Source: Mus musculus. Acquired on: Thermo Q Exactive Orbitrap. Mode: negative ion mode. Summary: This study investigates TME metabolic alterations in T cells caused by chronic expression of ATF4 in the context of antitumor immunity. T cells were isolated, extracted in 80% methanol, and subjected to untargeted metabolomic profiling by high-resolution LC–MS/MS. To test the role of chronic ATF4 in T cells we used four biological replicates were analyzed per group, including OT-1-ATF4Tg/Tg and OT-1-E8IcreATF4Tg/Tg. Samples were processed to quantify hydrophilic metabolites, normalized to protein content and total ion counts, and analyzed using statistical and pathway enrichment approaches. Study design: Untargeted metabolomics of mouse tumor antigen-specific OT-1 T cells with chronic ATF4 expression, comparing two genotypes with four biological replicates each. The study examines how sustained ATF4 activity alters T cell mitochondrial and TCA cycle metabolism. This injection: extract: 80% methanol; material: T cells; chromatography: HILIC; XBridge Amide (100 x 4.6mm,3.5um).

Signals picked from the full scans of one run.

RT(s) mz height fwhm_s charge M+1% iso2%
727 363.985 7.2e4 30 - - -
727 226.028 6.8e4 13 - - -
727 113.024 6.8e4 30 - - -
729 623.984 1.5e5 44 - - -
729 723.028 8.9e4 34 - - -
729 174.037 8.9e4 41 - - -
729 532.982 7.8e4 18 - - -
731 157.012 2.3e5 72 - - -
731 129.019 1.2e5 30 - - -
731 846.037 9.3e4 26 2 76 -
731 814.021 7.8e4 23 - - -
731 204.028 7.7e4 49 - - -
731 61.339 4.2e4 23 - - -
732 305.005 3.9e5 20 - - -
732 141.002 3.1e5 10 - - -
732 735.009 2.0e5 21 - - -
732 191.020 1.8e5 30 - - -
732 650.015 1.7e5 64 - - -
732 776.013 1.7e5 46 - - -
732 895.024 1.4e5 15 - - -
732 627.978 1.2e5 41 - - -
732 750.985 1.2e5 44 - - -
732 674.543 1.2e5 13 - - -
732 362.081 1.2e5 31 - - -
732 554.041 1.1e5 10 - - -
732 115.051 8.1e4 28 - - -
734 123.045 2.0e5 669 - - -
734 280.078 2.0e5 49 - - -
734 510.025 1.5e5 46 - - -
734 155.033 1.4e5 72 - - -
734 184.023 9.6e4 18 - - -
734 844.971 9.2e4 38 - - -
734 185.043 8.6e4 15 - - -
736 223.108 2.0e5 44 - - -
736 304.462 1.7e5 30 - - -
736 778.998 9.9e4 56 - - -
736 95.025 8.0e4 13 - - -
736 191.056 7.4e4 16 - - -
736 776.513 7.2e4 16 - - -
736 206.005 6.7e4 18 - - -
737 534.493 1.2e5 36 - - -
739 141.006 4.8e5 15 - - -
739 82.003 2.9e5 31 - - -
739 336.037 9.7e4 51 - - -
739 187.109 6.0e4 21 - - -
741 698.002 4.8e5 36 2 46 -
741 619.022 1.9e5 41 - - -
741 575.496 1.8e5 16 - - -
741 222.982 1.2e5 54 - - -
741 458.100 1.1e5 36 - - -
741 696.993 1.1e5 15 - - -
741 610.991 9.2e4 15 - - -
741 326.110 6.4e4 23 - - -
742 223.035 2.9e5 66 - - -
742 581.044 1.9e5 43 - - -
742 128.005 1.8e5 25 - - -
742 701.026 1.7e5 31 - - -
742 709.982 1.5e5 31 - - -
742 668.979 1.4e5 39 - - -
742 769.028 1.2e5 39 - - -
742 658.977 8.6e4 20 - - -
742 203.033 7.1e4 16 - - -
744 141.031 2.7e5 7 - - -
744 575.998 2.1e5 51 - - -
744 387.047 1.5e5 39 - - -
744 304.882 1.4e5 28 - - -
744 132.094 9.3e4 15 - - -
744 592.031 8.6e4 30 - - -
744 897.505 8.3e4 31 - - -
744 593.020 6.9e4 11 - - -
746 533.991 4.3e5 36 - - -
746 172.031 3.8e5 71 - - -
746 222.932 1.8e5 18 - - -
746 141.048 1.4e5 28 - - -
746 780.508 1.4e5 46 2 69 -
746 832.987 1.0e5 28 - - -
747 715.544 1.9e5 31 - - -
747 292.002 1.3e5 49 - - -
747 222.999 8.6e4 8 - - -
749 82.003 2.5e5 23 - - -
749 471.009 1.7e5 41 - - -
749 199.078 9.6e4 26 - - -
749 130.094 9.1e4 11 - - -
750 850.031 3.8e5 34 2 55 -
750 674.041 3.3e5 21 - - -
750 756.547 2.4e5 18 - - -
750 687.025 1.7e5 21 - - -
750 362.081 1.4e5 13 - - -
750 839.053 1.3e5 20 - - -
750 554.041 1.1e5 18 - - -
750 196.059 1.0e5 11 - - -
750 61.339 6.4e4 16 - - -
750 94.991 6.1e4 11 - - -
750 120.067 4.7e4 8 - - -
752 141.000 4.4e5 8 - - -
752 591.025 3.9e5 48 - - -
752 780.006 3.4e5 31 1 28 -
752 768.528 3.0e5 28 - - -
752 170.044 2.6e5 74 - - -
752 657.500 2.5e5 11 - - -
